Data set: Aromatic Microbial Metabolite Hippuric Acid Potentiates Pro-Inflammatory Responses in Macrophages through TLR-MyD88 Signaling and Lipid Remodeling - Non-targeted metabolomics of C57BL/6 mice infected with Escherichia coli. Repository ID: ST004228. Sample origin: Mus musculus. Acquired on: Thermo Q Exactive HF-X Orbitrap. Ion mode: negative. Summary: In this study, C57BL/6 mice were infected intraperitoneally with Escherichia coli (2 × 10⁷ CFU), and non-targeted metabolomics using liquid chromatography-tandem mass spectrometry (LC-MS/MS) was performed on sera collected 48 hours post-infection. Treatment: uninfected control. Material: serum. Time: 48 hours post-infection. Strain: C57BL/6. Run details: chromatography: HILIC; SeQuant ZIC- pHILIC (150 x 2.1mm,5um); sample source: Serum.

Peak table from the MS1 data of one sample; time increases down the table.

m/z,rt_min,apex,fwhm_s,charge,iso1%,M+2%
504.3105,1.90,6.1e5,11,-,-,-
151.0400,1.90,5.7e5,13,-,-,-
868.5725,1.90,4.4e5,6,-,-,-
147.0451,1.90,4.0e5,7,-,-,-
171.0664,1.90,3.5e5,9,-,-,-
211.0976,1.90,3.3e5,12,-,-,-
221.0820,1.90,2.6e5,17,-,-,-
153.0920,1.90,2.6e5,7,-,-,-
355.2647,1.90,1.9e5,8,-,-,-
204.0666,1.92,1.5e6,6,-,-,-
530.2796,1.92,1.5e6,11,1,26,-
135.0451,1.92,1.3e6,8,-,-,-
269.1759,1.92,1.2e6,8,-,-,-
437.2591,1.92,9.2e5,14,-,-,-
528.2952,1.92,8.2e5,8,-,-,-
578.3111,1.92,8.1e5,17,-,-,-
542.3114,1.92,7.8e5,9,-,-,-
544.2959,1.92,6.6e5,7,-,-,-
255.2412,1.92,6.2e5,12,-,-,-
381.2049,1.92,6.0e5,9,-,-,-
363.2545,1.92,5.8e5,7,-,-,-
395.2205,1.92,5.1e5,9,-,-,-
267.1603,1.92,5.1e5,8,-,-,-
236.0929,1.92,4.8e5,8,-,-,-
431.2203,1.92,4.7e5,12,-,-,-
347.2231,1.92,4.0e5,17,-,-,-
756.5559,1.92,2.0e5,7,-,-,-
128.0842,1.94,3.9e6,4,-,-,-
257.1760,1.94,3.0e6,6,-,-,-
131.0713,1.94,2.8e6,9,-,-,-
464.3018,1.94,2.6e6,7,1,45,-
158.0822,1.94,1.3e6,4,-,-,-
425.2314,1.94,9.9e5,6,-,-,-
101.8212,1.94,9.4e5,6,-,-,-
101.8223,1.94,8.5e5,6,-,-,-
238.1280,1.94,5.3e5,32,-,-,-
159.0663,1.94,5.0e5,4,-,-,-
217.1081,1.94,2.3e5,7,-,-,-
85.0295,1.96,3.9e6,4,-,-,-
251.1292,1.96,1.7e6,4,-,-,-
183.0668,1.96,1.6e6,11,-,-,-
255.1605,1.96,1.2e6,6,-,-,-
127.0764,1.96,9.6e5,8,-,-,-
170.0823,1.96,7.8e5,11,-,-,-
173.0455,1.96,7.1e5,4,-,-,-
143.0349,1.96,5.1e5,9,-,-,-
423.2754,1.96,4.7e5,7,-,-,-
201.1133,1.96,4.2e5,13,-,-,-
157.0506,1.96,4.1e5,11,-,-,-
143.0713,1.96,3.6e5,8,-,-,-
144.0455,1.96,3.2e5,7,-,-,-
145.0505,1.96,1.9e5,7,-,-,-
73.0295,1.98,2.3e6,9,-,-,-
123.9019,1.98,3.4e5,17,-,-,-
187.0613,1.98,2.4e5,15,-,-,-
138.0196,2.00,3.1e6,10,-,-,-
169.0982,2.00,2.0e6,9,1,8,-
84.0091,2.00,1.8e6,12,-,-,-
96.9697,2.00,9.9e5,23,-,-,-
174.9567,2.00,7.7e5,7,-,-,-
244.1191,2.00,3.6e5,8,-,-,-
123.0216,2.00,3.4e5,8,-,-,-
147.0298,2.00,2.9e5,9,-,-,-
80.9651,2.00,2.3e5,19,-,-,-
310.1297,2.00,1.9e5,4,-,-,-
113.0244,2.02,1.9e5,26,-,-,-
170.9969,2.03,5.8e5,12,-,-,-
154.0370,2.03,2.7e5,12,-,-,-
140.0716,2.03,2.3e5,13,-,-,-
161.0455,2.03,2.0e5,15,-,-,-
137.9866,2.05,2.1e5,22,-,-,-
124.0403,2.07,3.0e5,17,-,-,-
100.9855,2.09,2.2e5,15,-,-,-
514.2667,2.15,3.7e5,10,-,-,-
75.0140,2.18,1.4e6,6,-,-,-
75.0204,2.18,4.5e5,7,-,-,-
103.9989,2.20,2.9e5,46,-,-,-
244.9083,2.20,2.1e5,37,-,-,-
280.2404,2.22,2.6e5,11,-,-,-
177.0920,2.24,2.1e5,22,-,-,-
84.0091,2.26,2.2e6,64,-,-,-
460.2593,2.28,7.6e5,6,-,-,-
135.0815,2.28,2.0e5,18,-,-,-
339.2001,2.28,1.9e5,21,-,-,-
75.0137,2.30,1.4e6,13,-,-,-
75.0049,2.30,7.3e5,7,-,-,-
75.0205,2.30,5.2e5,12,-,-,-
74.9970,2.30,4.2e5,22,-,-,-
285.2712,2.30,3.0e5,32,-,-,-
288.2385,2.30,2.3e5,25,-,-,-
203.1112,2.30,2.1e5,10,-,-,-
236.1783,2.30,1.9e5,9,-,-,-
269.2124,2.31,3.0e5,34,-,-,-
278.7270,2.31,2.1e5,18,-,-,-
429.3741,2.33,2.1e5,11,-,-,-
204.9813,2.35,5.9e5,15,-,-,-
152.9958,2.35,5.2e5,17,-,-,-
255.2411,2.35,2.9e5,11,-,-,-
182.0459,2.35,2.2e5,34,-,-,-
239.2019,2.37,3.0e5,28,-,-,-
437.2587,2.37,2.0e5,9,-,-,-
75.0150,2.39,1.2e6,4,-,-,-
223.1704,2.39,7.0e5,36,-,-,-
320.2313,2.39,4.0e5,31,-,-,-
74.9988,2.39,2.5e5,24,-,-,-
117.0192,2.39,2.3e5,44,-,-,-
154.0999,2.39,2.0e5,13,-,-,-
302.2252,2.39,1.8e5,12,-,-,-
582.3321,2.41,4.3e5,9,-,-,-
279.2242,2.41,3.3e5,26,-,-,-
195.1391,2.41,3.1e5,35,-,-,-
885.5517,2.41,3.0e5,27,-,-,-
698.4876,2.41,2.4e5,27,-,-,-
264.2097,2.41,2.0e5,22,-,-,-
91.0221,2.43,3.4e6,6,-,-,-
237.1497,2.43,7.0e5,27,-,-,-
329.2488,2.43,5.9e5,28,-,-,-
135.9709,2.43,5.5e5,20,-,-,-
217.0177,2.43,4.3e5,24,-,-,-
266.2253,2.43,3.0e5,19,-,-,-
222.1627,2.43,1.9e5,10,-,-,-
894.5886,2.43,1.9e5,24,-,-,-
267.2331,2.44,7.8e5,27,-,-,-
251.2018,2.44,5.8e5,26,-,-,-
85.9996,2.44,4.5e5,46,-,-,-
277.1810,2.44,4.2e5,29,-,-,-
204.0667,2.44,2.2e5,11,-,-,-
126.0608,2.46,3.4e6,10,-,-,-
307.2644,2.46,5.5e5,31,-,-,-
255.2251,2.46,4.9e5,21,-,-,-
347.2104,2.46,3.4e5,29,-,-,-
129.0193,2.46,3.0e5,17,-,-,-
105.0557,2.48,2.4e5,26,-,-,-
269.2487,2.50,1.1e6,36,1,24,-
281.2405,2.50,7.1e5,32,-,-,-
271.2281,2.50,5.5e5,26,-,-,-
224.1784,2.50,2.7e5,10,-,-,-
143.1077,2.52,3.6e6,74,-,-,-
695.4292,2.52,1.4e6,37,1,43,-
241.2175,2.52,1.3e6,34,1,22,-
75.0036,2.52,1.2e6,9,-,-,-
309.2800,2.52,1.0e6,34,-,-,-
844.5731,2.52,7.5e5,37,1,55,-
281.2412,2.52,6.8e5,12,-,-,-
301.2173,2.52,6.3e5,29,-,-,-
278.2254,2.52,5.9e5,15,-,-,-
265.2174,2.52,3.6e5,24,-,-,-
69.8092,2.52,3.6e5,34,-,-,-
242.1188,2.52,3.1e5,37,-,-,-
295.2643,2.52,2.9e5,21,-,-,-
69.8098,2.52,2.9e5,35,-,-,-
289.2465,2.52,2.4e5,8,-,-,-
279.7348,2.52,2.3e5,26,-,-,-
287.2306,2.52,2.3e5,21,-,-,-
250.1940,2.52,2.3e5,22,-,-,-
199.1341,2.52,2.1e5,10,-,-,-
246.9053,2.52,2.0e5,19,-,-,-
225.1861,2.54,1.3e6,31,-,-,-
469.2531,2.54,3.3e5,46,-,-,-
264.1607,2.54,3.1e5,25,-,-,-
559.4739,2.54,3.0e5,7,-,-,-
209.1548,2.54,2.9e5,11,-,-,-
299.2592,2.54,2.4e5,35,-,-,-
393.1920,2.54,1.9e5,6,-,-,-
188.0023,2.56,1.3e6,12,-,-,-
239.0599,2.56,4.6e5,15,-,-,-
74.9989,2.56,2.9e5,18,-,-,-
167.1077,2.56,2.4e5,11,-,-,-
303.2331,2.58,1.8e6,37,1,29,-
129.0920,2.58,1.4e6,170,-,-,-
75.0138,2.58,1.0e6,8,-,-,-
142.0999,2.58,5.3e5,16,-,-,-
213.1861,2.58,4.3e5,37,-,-,-
255.2410,2.58,3.5e5,10,-,-,-
179.0913,2.58,2.6e5,15,-,-,-
557.4579,2.58,2.6e5,36,-,-,-
311.2957,2.58,2.4e5,26,-,-,-
871.5918,2.58,2.4e5,25,-,-,-
307.1664,2.58,2.3e5,20,-,-,-
310.2835,2.58,2.2e5,21,-,-,-
471.3124,2.58,2.2e5,20,-,-,-
141.0112,2.58,2.1e5,28,-,-,-
151.0165,2.58,1.9e5,16,-,-,-
344.2314,2.58,1.9e5,26,-,-,-
496.2734,2.59,1.0e6,35,-,-,-
283.2557,2.59,8.2e5,32,-,-,-
278.2208,2.59,6.0e5,30,-,-,-
255.2258,2.59,4.3e5,19,-,-,-
317.2123,2.59,3.6e5,34,-,-,-
221.1548,2.59,3.4e5,13,-,-,-
70.3136,2.59,3.3e5,36,-,-,-
331.2646,2.59,2.7e5,22,-,-,-
697.4356,2.59,2.4e5,18,-,-,-
377.1605,2.59,2.2e5,18,-,-,-
447.3484,2.59,2.1e5,31,-,-,-
115.0036,2.59,1.9e5,20,-,-,-
319.2280,2.61,1.9e6,34,-,-,-
254.2208,2.61,1.3e6,32,-,-,-
75.0145,2.61,1.1e6,10,-,-,-
257.2400,2.61,7.3e5,25,-,-,-
361.2024,2.61,3.4e5,25,-,-,-
531.3004,2.61,3.2e5,19,-,-,-
821.5754,2.61,2.9e5,20,-,-,-
504.3100,2.61,2.5e5,15,-,-,-
153.0920,2.61,1.9e5,16,-,-,-
75.0140,2.63,7.6e5,7,-,-,-
75.0031,2.63,7.4e5,10,-,-,-
155.1077,2.63,5.2e5,35,-,-,-
291.6265,2.63,3.0e5,26,-,-,-
185.1183,2.63,2.9e5,34,-,-,-
139.0229,2.63,2.9e5,31,-,-,-
200.1292,2.63,2.1e5,15,-,-,-
131.0712,2.65,8.3e5,27,-,-,-
141.0921,2.65,7.2e5,35,-,-,-
297.2436,2.65,5.8e5,39,-,-,-
295.2280,2.65,4.5e5,28,-,-,-
389.2700,2.65,4.3e5,31,-,-,-
75.0206,2.65,3.1e5,16,-,-,-
177.0921,2.65,2.5e5,11,-,-,-
275.2020,2.65,2.0e5,31,-,-,-
196.3309,2.65,1.9e5,26,-,-,-
499.2935,2.67,2.9e6,29,-,-,-
566.3256,2.67,8.0e5,19,-,-,-
185.0819,2.67,4.0e5,25,-,-,-
313.2387,2.67,3.1e5,31,-,-,-
545.3156,2.67,2.8e5,17,-,-,-
116.0797,2.67,2.1e5,29,-,-,-
98.0247,2.67,1.9e5,24,-,-,-
244.9085,2.67,1.9e5,6,-,-,-
542.3258,2.69,1.1e6,27,-,-,-
228.2050,2.69,9.7e5,29,-,-,-
619.2897,2.69,8.0e5,10,-,-,-
507.2521,2.69,6.3e5,15,-,-,-
477.2819,2.69,5.8e5,29,-,-,-
108.9962,2.69,5.7e5,38,-,-,-
464.2869,2.69,4.7e5,22,-,-,-
497.2774,2.69,4.6e5,10,-,-,-
311.2229,2.69,4.1e5,28,-,-,-
255.2411,2.69,3.4e5,6,-,-,-
349.2387,2.69,3.3e5,24,-,-,-
484.2746,2.69,3.2e5,11,-,-,-
172.1424,2.69,3.0e5,17,-,-,-
514.1895,2.69,2.7e5,21,-,-,-
536.2671,2.69,2.5e5,21,-,-,-
297.1530,2.69,2.5e5,31,-,-,-
91.0220,2.71,3.4e6,36,-,-,-
115.0400,2.71,3.4e6,30,-,-,-
101.0607,2.71,2.9e6,72,-,-,-
190.0543,2.71,1.6e6,12,-,-,-
130.9441,2.71,9.2e5,9,-,-,-
172.0980,2.71,8.7e5,30,-,-,-
484.2598,2.71,6.2e5,18,-,-,-
490.2943,2.71,5.6e5,29,-,-,-
155.0714,2.71,3.7e5,22,-,-,-
144.1110,2.71,3.1e5,83,-,-,-
496.2820,2.71,3.0e5,19,-,-,-
540.3102,2.71,2.8e5,15,-,-,-
363.2179,2.71,2.5e5,16,-,-,-
115.0764,2.72,3.2e6,187,-,-,-
149.0607,2.72,2.9e6,28,-,-,-
377.2700,2.72,1.9e6,11,1,21,-
522.3568,2.72,1.5e6,37,1,38,-
492.3102,2.72,1.2e6,17,1,43,-
606.3435,2.72,9.7e5,29,1,41,-
154.0873,2.72,9.6e5,26,-,-,-
478.2944,2.72,9.0e5,29,1,28,-
602.3108,2.72,8.7e5,12,-,-,-
115.9206,2.72,7.0e5,9,-,-,-
514.2555,2.72,6.9e5,13,-,-,-
285.2072,2.72,6.5e5,20,-,-,-
322.0474,2.72,5.9e5,35,-,-,-
165.0557,2.72,5.5e5,30,-,-,-
271.1916,2.72,5.0e5,16,-,-,-
453.2825,2.72,4.9e5,25,-,-,-
455.2205,2.72,4.6e5,8,-,-,-
598.3734,2.72,3.2e5,25,-,-,-
698.4883,2.72,2.7e5,15,-,-,-
163.0401,2.72,2.6e5,15,-,-,-
260.1293,2.72,2.5e5,6,-,-,-
429.3014,2.72,2.5e5,22,-,-,-
337.2387,2.72,2.2e5,7,-,-,-
296.1637,2.72,2.1e5,18,-,-,-
381.2044,2.72,2.1e5,22,-,-,-
347.2231,2.72,2.1e5,10,-,-,-
488.2787,2.74,2.0e6,20,1,28,-
206.0822,2.74,1.5e6,26,-,-,-
461.2683,2.74,1.3e6,17,1,22,-
480.3101,2.74,1.1e6,26,1,36,-
283.1915,2.74,1.0e6,17,-,-,-
183.0678,2.74,9.9e5,8,-,-,-
152.9958,2.74,9.8e5,29,-,-,-
570.3420,2.74,9.7e5,34,-,-,-
419.2572,2.74,6.7e5,20,-,-,-
145.0502,2.74,6.2e5,9,-,-,-
248.0802,2.74,6.1e5,17,-,-,-
151.0400,2.74,6.0e5,27,-,-,-
867.5605,2.74,4.9e5,29,-,-,-
158.0822,2.74,4.6e5,18,-,-,-
500.2692,2.74,4.3e5,11,-,-,-
171.0663,2.74,3.3e5,24,-,-,-
365.2334,2.74,3.3e5,16,-,-,-
333.2074,2.74,2.7e5,20,-,-,-
139.0845,2.74,2.3e5,35,-,-,-
457.2365,2.76,3.4e6,26,1,25,-
628.3267,2.76,3.2e6,34,1,38,-
464.2785,2.76,2.9e6,21,1,26,-
463.2835,2.76,2.4e6,32,-,-,-
128.5725,2.76,1.9e6,21,-,-,-
468.2496,2.76,1.7e6,15,-,-,-
163.1128,2.76,1.5e6,56,-,-,-
128.5740,2.76,1.4e6,20,-,-,-
101.0243,2.76,1.3e6,10,-,-,-
520.3414,2.76,8.5e5,25,1,36,-
311.1688,2.76,6.6e5,71,-,-,-
196.0251,2.76,6.5e5,31,-,-,-
135.0451,2.76,6.0e5,24,-,-,-
128.8233,2.76,5.7e5,17,-,-,-
125.0008,2.76,5.3e5,12,-,-,-
116.9285,2.76,5.2e5,12,-,-,-
407.2208,2.76,4.9e5,24,-,-,-
594.3419,2.76,4.9e5,16,-,-,-
99.0451,2.76,4.7e5,22,-,-,-
233.0126,2.76,4.5e5,6,-,-,-
508.2594,2.76,4.5e5,13,-,-,-
543.3294,2.76,3.8e5,23,-,-,-
309.2074,2.76,3.8e5,19,-,-,-
578.3108,2.76,3.2e5,26,-,-,-
183.1027,2.76,2.9e5,23,-,-,-
528.2640,2.76,2.7e5,6,-,-,-
125.0545,2.78,3.4e6,4,-,-,-
257.1759,2.78,3.4e6,4,-,-,-
476.2786,2.78,3.0e6,22,-,-,-
452.2786,2.78,2.6e6,16,-,-,-
481.2364,2.78,2.1e6,31,1,18,-
524.2785,2.78,2.1e6,22,1,28,-
500.2782,2.78,2.1e6,20,1,25,-
309.1708,2.78,1.9e6,4,-,-,-
177.0226,2.78,1.7e6,4,-,-,-
544.2958,2.78,1.2e6,4,-,-,-
265.1810,2.78,1.1e6,4,-,-,-
180.0193,2.78,1.1e6,30,-,-,-
425.2314,2.78,1.1e6,7,-,-,-
483.2523,2.78,1.1e6,28,-,-,-
415.1975,2.78,9.9e5,4,-,-,-
147.0662,2.78,9.2e5,4,-,-,-
303.1272,2.78,8.5e5,4,-,-,-
269.1759,2.78,8.4e5,9,-,-,-
213.0154,2.78,8.2e5,24,-,-,-
333.0076,2.78,7.9e5,6,-,-,-
264.6361,2.78,6.9e5,11,-,-,-
492.2501,2.78,6.4e5,11,-,-,-
128.0352,2.78,6.3e5,8,-,-,-
554.3107,2.78,6.2e5,26,-,-,-
281.1759,2.78,5.8e5,13,-,-,-
197.1547,2.78,5.6e5,35,-,-,-
335.2229,2.78,5.3e5,10,-,-,-
171.1027,2.78,4.9e5,44,-,-,-
500.2962,2.78,4.5e5,35,-,-,-
128.8248,2.78,4.5e5,13,-,-,-
349.0024,2.78,4.4e5,10,-,-,-
391.2494,2.78,4.4e5,13,-,-,-
68.9957,2.78,4.1e5,22,-,-,-
293.1759,2.78,4.0e5,19,-,-,-
307.1552,2.78,4.0e5,8,-,-,-
423.2518,2.78,3.9e5,18,-,-,-
146.9083,2.78,3.9e5,9,-,-,-
159.1026,2.78,3.9e5,23,-,-,-
179.0115,2.78,3.7e5,31,-,-,-
540.3312,2.78,3.7e5,27,-,-,-
150.0641,2.78,3.4e5,30,-,-,-
133.0869,2.78,3.3e5,7,-,-,-
139.0830,2.78,3.1e5,20,-,-,-
159.0662,2.78,3.0e5,30,-,-,-
146.0247,2.78,2.9e5,37,-,-,-
139.0764,2.78,2.8e5,10,-,-,-
213.1497,2.78,2.7e5,37,-,-,-
568.3626,2.78,2.1e5,16,-,-,-
104.0434,2.80,3.1e6,3,-,-,-
167.0713,2.80,3.1e6,3,-,-,-
127.0763,2.80,2.5e6,4,-,-,-
243.1601,2.80,2.3e6,3,-,-,-
134.0610,2.80,2.2e6,4,-,-,-
130.0661,2.80,2.2e6,4,-,-,-
128.0842,2.80,2.1e6,6,-,-,-
423.2754,2.80,2.1e6,4,-,-,-
201.1133,2.80,2.0e6,4,-,-,-
477.7392,2.80,1.9e6,4,-,-,-
101.8212,2.80,1.8e6,4,-,-,-
255.1602,2.80,1.8e6,4,-,-,-
337.0390,2.80,1.8e6,4,-,-,-
146.0611,2.80,1.7e6,4,-,-,-
253.1446,2.80,1.4e6,7,-,-,-
379.2492,2.80,1.4e6,4,-,-,-
101.8223,2.80,1.3e6,4,-,-,-
227.9973,2.80,1.2e6,3,-,-,-
379.1408,2.80,1.2e6,6,-,-,-
194.0491,2.80,1.1e6,4,-,-,-
264.1370,2.80,9.6e5,3,-,-,-
143.0349,2.80,8.5e5,4,-,-,-
134.0842,2.80,8.2e5,4,-,-,-
